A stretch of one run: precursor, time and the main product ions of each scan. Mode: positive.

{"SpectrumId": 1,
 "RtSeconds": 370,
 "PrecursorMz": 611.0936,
 "mass_to_charge": [303.1583, 287.1227, 221.1281, 180.0958, 177.1052, 166.0841, 155.0958, 146.0868, 144.0710, 134.0838, 133.0822, 124.0760, 117.0909, 102.0652],
 "I": [162, 143, 178, 816, 402, 130, 134, 199, 246, 192, 999, 316, 160, 427]}

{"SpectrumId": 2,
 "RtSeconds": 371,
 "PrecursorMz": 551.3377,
 "mass_to_charge": [551.3373, 549.3201, 427.2634, 426.2587, 425.2496, 302.1830, 301.1782, 300.1707, 299.1625, 177.1056, 166.0807, 144.0711, 133.0811, 122.0932],
 "I": [476, 82, 265, 999, 83, 153, 616, 371, 190, 85, 50, 63, 85, 40]}

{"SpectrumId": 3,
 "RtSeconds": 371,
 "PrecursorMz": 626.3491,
 "mass_to_charge": [569.2999, 504.1907, 468.2422, 232.1191, 221.1301, 188.0975, 178.1119, 177.1051, 166.0824, 159.0868, 144.0721, 133.0816, 124.0770, 102.0656],
 "I": [255, 262, 247, 247, 350, 348, 284, 568, 455, 311, 402, 999, 628, 393]}

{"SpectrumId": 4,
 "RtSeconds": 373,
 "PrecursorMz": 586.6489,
 "mass_to_charge": [466.2176, 464.2042, 463.1901, 462.1846, 421.2242, 420.2111, 405.1867, 360.1903, 344.1549, 299.1302, 177.1051, 166.0817, 144.0739, 133.0809],
 "I": [525, 652, 804, 999, 303, 406, 444, 322, 281, 281, 531, 364, 550, 936]}

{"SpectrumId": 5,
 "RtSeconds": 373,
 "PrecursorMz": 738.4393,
 "mass_to_charge": [736.9092, 736.3895, 523.5615, 512.2928, 468.0346, 446.9278, 440.0013, 433.9911, 433.7638, 228.1178, 221.1282, 166.0814, 133.0850, 98.0584],
 "I": [353, 999, 361, 328, 325, 359, 405, 320, 387, 361, 315, 315, 540, 348]}

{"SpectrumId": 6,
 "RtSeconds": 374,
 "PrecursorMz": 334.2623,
 "mass_to_charge": [334.2628, 332.2509, 318.2531, 292.2102, 243.2058, 242.2019, 202.0764, 186.0853, 184.0950, 140.0716, 134.0496, 127.0731, 119.0852, 91.0525],
 "I": [835, 242, 169, 146, 201, 999, 154, 142, 144, 175, 148, 156, 166, 315]}

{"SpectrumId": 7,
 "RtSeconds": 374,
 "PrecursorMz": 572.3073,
 "mass_to_charge": [570.2885, 525.2734, 463.2314, 306.1358, 189.0414, 188.0976, 177.1035, 175.0975, 166.0843, 164.0643, 133.0815, 131.0632, 124.0767, 102.0644],
 "I": [333, 331, 313, 245, 276, 381, 421, 322, 475, 217, 999, 228, 272, 427]}

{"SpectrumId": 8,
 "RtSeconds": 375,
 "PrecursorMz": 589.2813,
 "mass_to_charge": [589.2811, 467.2187, 466.2159, 465.2086, 464.2007, 463.1886, 462.1881, 420.2137, 299.1276, 297.1098, 177.1054, 144.0708, 133.0818, 124.0734],
 "I": [145, 160, 664, 287, 999, 80, 107, 146, 256, 389, 119, 144, 117, 91]}

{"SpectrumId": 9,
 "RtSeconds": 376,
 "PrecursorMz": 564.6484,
 "mass_to_charge": [481.2469, 269.0946, 239.0905, 232.1157, 188.0986, 177.1056, 166.0845, 152.0535, 146.0893, 144.0728, 133.0816, 124.0747, 102.0650, 101.0574],
 "I": [234, 220, 217, 251, 516, 355, 261, 270, 228, 387, 999, 349, 284, 236]}

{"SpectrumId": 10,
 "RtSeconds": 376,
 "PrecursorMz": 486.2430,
 "mass_to_charge": [486.2421, 430.3185, 426.2220, 383.2755, 362.1614, 361.1635, 346.1410, 345.1347, 301.1448, 273.2110, 273.1143, 182.0747, 161.1261, 133.0856],
 "I": [746, 999, 356, 459, 193, 981, 496, 415, 220, 590, 208, 265, 275, 217]}

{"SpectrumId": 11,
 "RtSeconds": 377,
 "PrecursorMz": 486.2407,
 "mass_to_charge": [486.2401, 466.2114, 430.3126, 426.2194, 412.3082, 383.2759, 361.1617, 346.1401, 345.1317, 273.2123, 199.1395, 180.0954, 166.0808, 152.0536],
 "I": [952, 272, 786, 264, 268, 373, 999, 530, 362, 354, 287, 358, 293, 279]}

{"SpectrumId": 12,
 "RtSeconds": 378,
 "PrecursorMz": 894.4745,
 "mass_to_charge": [757.2163, 689.3792, 688.3783, 599.3176, 487.2447, 486.2538, 358.1920, 331.1891, 314.1752, 245.1217, 242.1399, 217.1270, 215.1307, 187.1342],
 "I": [539, 414, 769, 434, 460, 615, 428, 359, 359, 999, 367, 672, 513, 462]}

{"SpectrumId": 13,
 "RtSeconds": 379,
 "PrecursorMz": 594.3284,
 "mass_to_charge": [591.2950, 470.2454, 466.2143, 353.2103, 345.1698, 297.0629, 177.1053, 146.0874, 144.0709, 133.0822, 124.0776, 117.0851, 102.0663, 101.0534],
 "I": [213, 414, 461, 318, 284, 385, 999, 282, 271, 992, 246, 374, 217, 269]}

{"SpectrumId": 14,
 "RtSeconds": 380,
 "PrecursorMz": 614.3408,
 "mass_to_charge": [470.2616, 305.1720, 303.1575, 254.1304, 204.0647, 181.1009, 180.0954, 177.1054, 166.0834, 146.0917, 144.0726, 133.0853, 124.0780, 102.0654],
 "I": [63, 87, 63, 68, 64, 94, 999, 112, 99, 76, 191, 142, 69, 68]}

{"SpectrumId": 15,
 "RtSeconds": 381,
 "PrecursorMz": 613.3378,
 "mass_to_charge": [486.2422, 343.1528, 303.1630, 210.1096, 193.1059, 182.0554, 181.0996, 180.0973, 177.1069, 166.0843, 144.0710, 133.0811, 124.0777, 101.0577],
 "I": [77, 69, 84, 76, 82, 75, 102, 999, 164, 118, 120, 342, 81, 96]}

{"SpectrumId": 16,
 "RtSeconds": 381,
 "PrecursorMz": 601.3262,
 "mass_to_charge": [601.3336, 599.3137, 393.1902, 301.1424, 240.1049, 177.1070, 174.0659, 168.1053, 155.0925, 146.0883, 144.0728, 133.0826, 124.0768, 102.0648],
 "I": [218, 221, 202, 197, 170, 747, 377, 192, 169, 252, 606, 999, 241, 557]}

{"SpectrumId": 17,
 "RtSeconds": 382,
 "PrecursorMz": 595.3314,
 "mass_to_charge": [595.3370, 512.3150, 471.2500, 470.2509, 346.1738, 345.1692, 215.1255, 210.1048, 177.1061, 163.0346, 144.0761, 134.0839, 133.0813, 102.0642],
 "I": [381, 507, 319, 363, 421, 306, 474, 279, 999, 295, 397, 328, 970, 519]}

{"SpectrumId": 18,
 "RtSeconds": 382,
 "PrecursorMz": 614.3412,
 "mass_to_charge": [569.2891, 481.2456, 199.1203, 180.0977, 177.1066, 166.0852, 155.0931, 149.0837, 146.0899, 144.0722, 133.0814, 131.0636, 124.0781, 102.0657],
 "I": [213, 186, 166, 949, 567, 430, 195, 175, 356, 560, 999, 262, 293, 587]}

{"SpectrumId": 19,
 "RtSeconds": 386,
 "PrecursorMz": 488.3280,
 "mass_to_charge": [488.3225, 430.3169, 429.3049, 428.3083, 413.3123, 412.3076, 410.2966, 381.2672, 273.2093, 271.2008, 255.2071, 180.0989, 161.1314, 133.0840],
 "I": [410, 472, 410, 999, 412, 722, 438, 500, 639, 859, 481, 339, 383, 451]}

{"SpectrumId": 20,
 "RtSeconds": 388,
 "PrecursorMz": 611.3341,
 "mass_to_charge": [294.1842, 293.1815, 276.1767, 275.1707, 233.1609, 180.0997, 177.1096, 169.1037, 168.0996, 166.0849, 150.0892, 133.0845, 126.0904, 108.0807],
 "I": [154, 824, 117, 400, 79, 198, 75, 162, 999, 79, 499, 85, 69, 132]}

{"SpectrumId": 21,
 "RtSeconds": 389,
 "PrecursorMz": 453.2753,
 "mass_to_charge": [453.2736, 451.0888, 435.2552, 397.1544, 393.2525, 375.2426, 351.2437, 307.2277, 222.0713, 216.1778, 207.0526, 177.1126, 135.0447, 121.0933],
 "I": [999, 100, 107, 125, 132, 106, 255, 112, 87, 91, 103, 112, 92, 86]}

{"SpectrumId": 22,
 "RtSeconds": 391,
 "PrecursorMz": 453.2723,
 "mass_to_charge": [453.2729, 446.1440, 404.2096, 401.1463, 393.2505, 376.2436, 375.2412, 352.2461, 351.2444, 345.1738, 285.1537, 284.1625, 258.1166, 199.1395],
 "I": [999, 49, 53, 48, 122, 49, 83, 95, 118, 55, 70, 48, 62, 58]}

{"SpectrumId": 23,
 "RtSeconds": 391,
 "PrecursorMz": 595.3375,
 "mass_to_charge": [595.3340, 470.2525, 345.1672, 257.1620, 210.1084, 196.0777, 177.1078, 166.0865, 160.0410, 146.0914, 144.0742, 137.0556, 133.0820, 124.0776],
 "I": [457, 999, 454, 281, 457, 350, 852, 762, 289, 400, 779, 490, 880, 507]}

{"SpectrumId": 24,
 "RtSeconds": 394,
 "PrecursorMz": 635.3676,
 "mass_to_charge": [393.1993, 285.1069, 210.1114, 189.0430, 188.0956, 177.1091, 168.0961, 147.0365, 146.0933, 144.0764, 138.0241, 133.0822, 124.0754, 102.0681],
 "I": [217, 221, 389, 207, 350, 575, 242, 260, 273, 271, 221, 999, 211, 254]}

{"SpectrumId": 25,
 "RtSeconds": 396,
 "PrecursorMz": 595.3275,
 "mass_to_charge": [595.3233, 471.2452, 470.2415, 469.2336, 437.2182, 345.1682, 263.1356, 180.0948, 177.1041, 166.0827, 144.0719, 133.0812, 124.0779, 111.0684],
 "I": [420, 354, 933, 380, 287, 705, 309, 337, 460, 372, 266, 999, 439, 477]}

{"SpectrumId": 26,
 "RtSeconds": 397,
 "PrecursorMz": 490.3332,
 "mass_to_charge": [490.3362, 488.3239, 472.3262, 430.3178, 428.2943, 412.3042, 410.2875, 273.2097, 271.1956, 256.1986, 255.1997, 166.0842, 161.1301, 124.0735],
 "I": [322, 385, 251, 999, 305, 262, 361, 703, 437, 253, 260, 303, 260, 279]}

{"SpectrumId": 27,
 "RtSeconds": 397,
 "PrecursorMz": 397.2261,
 "mass_to_charge": [376.2402, 339.1371, 313.1891, 267.1633, 258.1069, 253.9911, 252.1382, 252.0625, 251.1776, 243.0847, 187.1413, 127.0438, 99.0452, 96.0048],
 "I": [685, 818, 856, 942, 666, 733, 761, 695, 894, 676, 999, 790, 799, 742]}

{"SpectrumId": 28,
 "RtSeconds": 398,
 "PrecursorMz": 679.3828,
 "mass_to_charge": [435.1937, 270.1133, 232.1218, 210.1041, 188.0986, 177.1062, 168.1006, 166.0837, 146.0901, 144.0712, 133.0818, 131.0526, 124.0738, 102.0636],
 "I": [292, 326, 316, 511, 621, 949, 279, 378, 376, 616, 999, 310, 464, 290]}

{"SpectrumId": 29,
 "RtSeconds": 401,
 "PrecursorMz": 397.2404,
 "mass_to_charge": [357.1558, 343.2615, 332.1862, 272.1193, 265.1831, 248.0982, 241.9500, 202.1624, 174.0817, 173.1310, 149.0520, 140.0153, 133.0687, 126.8423],
 "I": [876, 721, 803, 999, 773, 741, 741, 927, 773, 731, 731, 824, 731, 721]}

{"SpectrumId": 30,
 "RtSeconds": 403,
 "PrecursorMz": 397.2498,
 "mass_to_charge": [357.2252, 337.1936, 336.1807, 268.2267, 261.1446, 213.0954, 180.0628, 172.9618, 171.8343, 168.1064, 127.0127, 126.1003, 108.0813, 108.0599],
 "I": [783, 559, 671, 559, 616, 576, 616, 559, 567, 999, 567, 567, 855, 631]}

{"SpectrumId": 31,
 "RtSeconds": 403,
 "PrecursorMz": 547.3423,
 "mass_to_charge": [254.1474, 188.1080, 177.1154, 174.0788, 168.1152, 166.0932, 147.0404, 146.0960, 144.0811, 137.0655, 133.0891, 131.0645, 124.0814, 102.0696],
 "I": [313, 286, 757, 318, 290, 235, 299, 408, 386, 309, 999, 331, 576, 433]}

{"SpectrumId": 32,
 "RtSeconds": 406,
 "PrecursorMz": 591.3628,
 "mass_to_charge": [232.1273, 221.1396, 199.0949, 188.1040, 177.1133, 174.0757, 166.0906, 155.0976, 146.0966, 144.0784, 137.0635, 133.0871, 124.0824, 102.0697],
 "I": [280, 390, 344, 377, 999, 392, 451, 295, 530, 346, 298, 999, 394, 285]}

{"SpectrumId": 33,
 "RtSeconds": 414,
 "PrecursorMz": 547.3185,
 "mass_to_charge": [547.3183, 424.2430, 423.2373, 422.2980, 422.2361, 362.2142, 348.2050, 271.1362, 256.1487, 255.1437, 177.1086, 174.0631, 144.0766, 133.0839],
 "I": [342, 76, 249, 50, 999, 41, 35, 41, 98, 445, 45, 32, 51, 53]}

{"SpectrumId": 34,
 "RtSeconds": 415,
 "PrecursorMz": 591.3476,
 "mass_to_charge": [466.2279, 287.1340, 202.0794, 196.0769, 177.1105, 174.0686, 168.0999, 155.1010, 146.0941, 144.0740, 137.0598, 133.0835, 124.0783, 102.0662],
 "I": [189, 187, 192, 192, 514, 248, 202, 203, 368, 199, 196, 999, 428, 529]}

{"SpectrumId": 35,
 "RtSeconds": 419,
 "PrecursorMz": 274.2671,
 "mass_to_charge": [274.2675, 256.2589, 230.2434, 212.2268, 209.0328, 197.0421, 179.0198, 172.0179, 170.9503, 135.0461, 121.0643, 106.0895, 102.0900, 99.9867],
 "I": [999, 130, 96, 116, 67, 68, 66, 68, 71, 123, 84, 109, 90, 106]}

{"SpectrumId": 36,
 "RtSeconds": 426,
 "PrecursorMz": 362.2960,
 "mass_to_charge": [362.2971, 338.1948, 295.0617, 271.2449, 270.2362, 267.0941, 177.0093, 176.1298, 176.0876, 175.1524, 133.1233, 130.0633, 92.0571, 91.0571],
 "I": [999, 77, 71, 173, 659, 70, 75, 80, 83, 69, 75, 72, 138, 95]}

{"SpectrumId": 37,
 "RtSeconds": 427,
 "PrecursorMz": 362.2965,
 "mass_to_charge": [362.2961, 346.2143, 321.2039, 303.1054, 283.1227, 271.2376, 270.2356, 257.1121, 205.9830, 193.1161, 175.1129, 169.0327, 144.8850, 91.0539],
 "I": [999, 70, 107, 92, 96, 102, 973, 82, 69, 100, 70, 83, 74, 155]}

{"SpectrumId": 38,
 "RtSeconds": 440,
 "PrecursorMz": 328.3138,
 "mass_to_charge": [328.3142, 319.1309, 293.0920, 290.1219, 251.1901, 213.0785, 188.1578, 187.2070, 185.9011, 178.1114, 172.1510, 163.0439, 155.0019, 107.0827],
 "I": [999, 127, 144, 110, 112, 120, 306, 120, 139, 132, 109, 124, 110, 114]}

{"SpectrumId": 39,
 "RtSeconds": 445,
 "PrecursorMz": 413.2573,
 "mass_to_charge": [413.2574, 380.9214, 339.2079, 325.1845, 286.0492, 234.2162, 227.1789, 215.9721, 191.1406, 190.1279, 165.1018, 146.0597, 136.0842, 77.9070],
 "I": [999, 67, 74, 57, 62, 64, 63, 58, 62, 68, 56, 60, 75, 76]}

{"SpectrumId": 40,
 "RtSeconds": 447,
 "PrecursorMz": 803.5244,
 "mass_to_charge": [688.2979, 617.5811, 599.0111, 575.8156, 478.7571, 433.1780, 415.2636, 414.2548, 413.2574, 332.1357, 233.1558, 180.0995, 168.0958, 155.0659],
 "I": [134, 138, 138, 129, 156, 145, 150, 249, 999, 200, 133, 187, 288, 205]}

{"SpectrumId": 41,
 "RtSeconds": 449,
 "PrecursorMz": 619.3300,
 "mass_to_charge": [619.3340, 539.9952, 393.9792, 393.9520, 349.0690, 328.1649, 327.1655, 316.1577, 315.1592, 202.0776, 180.0971, 177.1060, 149.0707, 148.0714],
 "I": [256, 445, 178, 136, 120, 171, 319, 412, 999, 630, 124, 204, 127, 156]}

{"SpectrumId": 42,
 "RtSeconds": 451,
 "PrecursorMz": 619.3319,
 "mass_to_charge": [619.3289, 597.2654, 539.9944, 455.9773, 349.1775, 331.9433, 327.1934, 327.1573, 316.1666, 315.1602, 310.1778, 202.0785, 182.1113, 148.0744],
 "I": [330, 276, 723, 235, 239, 235, 232, 550, 457, 999, 242, 962, 254, 249]}

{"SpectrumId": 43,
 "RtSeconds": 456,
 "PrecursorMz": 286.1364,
 "mass_to_charge": [286.1387, 202.0522, 201.0500, 185.0397, 173.0544, 171.0414, 152.9433, 151.0990, 143.0469, 135.0419, 119.0826, 116.9701, 116.1267, 115.0519],
 "I": [196, 82, 999, 52, 76, 213, 66, 49, 194, 328, 105, 68, 53, 214]}

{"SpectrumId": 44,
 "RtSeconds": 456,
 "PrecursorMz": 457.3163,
 "mass_to_charge": [457.3175, 447.2351, 413.2615, 363.8417, 355.1360, 269.1540, 237.1294, 205.0254, 175.1101, 151.0746, 149.1313, 141.0702, 107.0865, 95.0871],
 "I": [999, 159, 209, 131, 133, 189, 139, 141, 154, 129, 171, 164, 138, 181]}

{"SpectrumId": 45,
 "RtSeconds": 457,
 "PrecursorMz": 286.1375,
 "mass_to_charge": [286.1364, 202.0525, 201.0494, 173.0551, 172.0444, 171.0398, 159.0390, 151.0968, 150.0883, 143.0457, 136.0441, 135.0405, 117.0676, 115.0516],
 "I": [145, 74, 999, 107, 60, 207, 69, 62, 39, 222, 37, 312, 37, 298]}

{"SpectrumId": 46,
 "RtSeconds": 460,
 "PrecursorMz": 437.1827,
 "mass_to_charge": [437.1843, 399.3077, 375.2321, 337.0800, 317.0698, 287.1894, 215.1794, 187.1410, 177.1660, 175.1404, 161.1311, 147.1078, 145.0960, 107.0815],
 "I": [999, 298, 161, 185, 141, 153, 145, 319, 191, 218, 145, 145, 168, 209]}

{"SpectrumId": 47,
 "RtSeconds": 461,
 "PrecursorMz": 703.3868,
 "mass_to_charge": [643.4025, 541.8268, 467.1840, 437.1757, 430.3335, 375.1969, 339.8519, 308.1239, 286.1359, 280.1295, 279.1270, 182.0799, 159.0999, 155.0928],
 "I": [161, 149, 142, 223, 252, 135, 144, 144, 147, 235, 999, 181, 145, 155]}

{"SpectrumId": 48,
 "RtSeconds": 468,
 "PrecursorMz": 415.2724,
 "mass_to_charge": [415.2711, 413.3109, 413.2567, 357.2687, 163.1399, 161.1303, 159.1121, 155.0073, 149.1291, 145.0989, 135.0765, 119.0837, 107.0858, 105.0686],
 "I": [177, 89, 401, 176, 110, 138, 80, 308, 98, 121, 159, 999, 116, 95]}

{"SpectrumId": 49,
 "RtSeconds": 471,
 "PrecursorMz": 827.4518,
 "mass_to_charge": [439.2528, 439.1938, 438.1867, 437.2723, 437.2431, 437.1830, 436.2750, 435.2367, 435.2025, 391.2806, 373.2646, 355.2519, 309.2512, 199.1427],
 "I": [37, 60, 228, 59, 52, 999, 37, 90, 97, 61, 110, 70, 66, 31]}

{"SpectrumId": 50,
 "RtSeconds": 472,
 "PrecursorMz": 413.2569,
 "mass_to_charge": [413.2556, 411.2252, 282.1089, 215.1799, 209.1528, 176.0860, 155.0068, 145.0978, 135.1128, 135.0761, 119.0837, 107.0861, 105.0659, 98.9845],
 "I": [999, 20, 16, 22, 14, 14, 52, 15, 17, 32, 117, 14, 13, 15]}

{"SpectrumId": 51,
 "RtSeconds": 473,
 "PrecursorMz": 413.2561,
 "mass_to_charge": [413.2563, 411.2450, 411.1788, 357.2732, 243.2012, 194.0781, 181.0924, 161.1295, 155.0061, 149.1293, 135.0774, 119.0833, 107.0846, 105.0658],
 "I": [999, 17, 34, 28, 20, 17, 20, 17, 27, 30, 29, 169, 21, 27]}

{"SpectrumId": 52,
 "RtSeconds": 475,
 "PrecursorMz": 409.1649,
 "mass_to_charge": [409.1654, 373.2625, 357.2668, 355.2519, 309.2478, 227.1775, 215.1735, 213.1594, 201.1580, 171.1123, 163.1372, 149.1284, 145.0969, 131.0874],
 "I": [999, 225, 186, 558, 593, 149, 167, 174, 175, 213, 158, 211, 238, 147]}

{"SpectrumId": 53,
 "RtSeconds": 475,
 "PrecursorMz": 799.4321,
 "mass_to_charge": [414.2560, 413.2568, 411.2422, 411.1668, 410.1682, 409.1641, 392.2747, 391.2745, 374.2635, 373.2664, 355.2530, 331.1188, 309.2520, 191.8775],
 "I": [110, 964, 83, 76, 349, 999, 70, 157, 59, 123, 108, 49, 66, 52]}

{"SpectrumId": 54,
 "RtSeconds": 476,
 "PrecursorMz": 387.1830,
 "mass_to_charge": [331.1215, 325.2480, 309.2473, 307.2361, 298.2662, 275.0592, 231.0714, 215.1741, 213.1587, 197.1315, 175.0112, 157.1001, 147.1158, 145.0973],
 "I": [388, 204, 189, 103, 104, 133, 101, 96, 169, 97, 999, 159, 120, 252]}

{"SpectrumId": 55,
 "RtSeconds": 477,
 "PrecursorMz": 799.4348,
 "mass_to_charge": [437.1761, 414.2604, 413.2546, 412.2419, 411.2384, 411.1624, 410.1710, 409.2301, 409.1643, 392.2820, 391.2698, 373.2631, 356.2555, 355.2551],
 "I": [62, 154, 999, 74, 416, 67, 160, 59, 624, 63, 167, 218, 62, 171]}

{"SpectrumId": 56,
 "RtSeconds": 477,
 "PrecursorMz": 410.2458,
 "mass_to_charge": [373.2658, 356.2570, 355.2489, 310.2515, 309.2520, 215.1715, 199.1439, 149.1287, 147.1123, 146.1054, 145.0992, 135.1125, 133.1000, 119.0838],
 "I": [452, 579, 999, 379, 938, 310, 330, 446, 524, 365, 779, 423, 310, 313]}

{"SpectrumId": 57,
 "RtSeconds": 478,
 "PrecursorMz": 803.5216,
 "mass_to_charge": [437.1836, 431.2654, 415.2596, 414.3239, 414.2587, 413.2552, 412.2407, 411.2399, 411.1722, 410.1659, 409.1651, 389.2198, 373.2676, 356.2542],
 "I": [28, 36, 39, 22, 336, 999, 114, 207, 22, 19, 45, 20, 15, 17]}

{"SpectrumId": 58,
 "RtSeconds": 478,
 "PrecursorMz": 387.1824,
 "mass_to_charge": [353.2382, 335.2290, 331.1196, 326.2461, 325.2432, 307.2347, 231.1685, 213.1580, 199.1435, 197.1269, 175.0101, 159.1115, 147.1129, 145.0972],
 "I": [333, 260, 307, 278, 999, 265, 215, 352, 351, 257, 721, 261, 811, 410]}

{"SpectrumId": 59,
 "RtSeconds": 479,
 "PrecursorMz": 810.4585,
 "mass_to_charge": [810.4503, 604.8908, 439.3550, 438.1767, 437.1800, 423.2034, 413.2509, 372.1220, 354.1107, 261.1757, 205.1873, 197.0969, 196.0925, 189.1638],
 "I": [465, 149, 143, 250, 360, 144, 160, 174, 999, 263, 316, 177, 366, 143]}

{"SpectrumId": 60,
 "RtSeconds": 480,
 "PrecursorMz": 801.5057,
 "mass_to_charge": [438.1857, 437.1798, 431.2665, 429.2453, 415.2666, 414.2593, 413.2547, 412.2430, 411.2399, 410.1664, 409.1631, 392.2803, 389.2582, 373.2650],
 "I": [21, 62, 26, 18, 27, 149, 591, 329, 999, 26, 89, 18, 20, 17]}

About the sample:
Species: Homo sapiens
MS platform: maXis
Study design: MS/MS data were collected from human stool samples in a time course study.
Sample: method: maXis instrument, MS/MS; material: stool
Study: Human Stool Study from Human Stool
Repository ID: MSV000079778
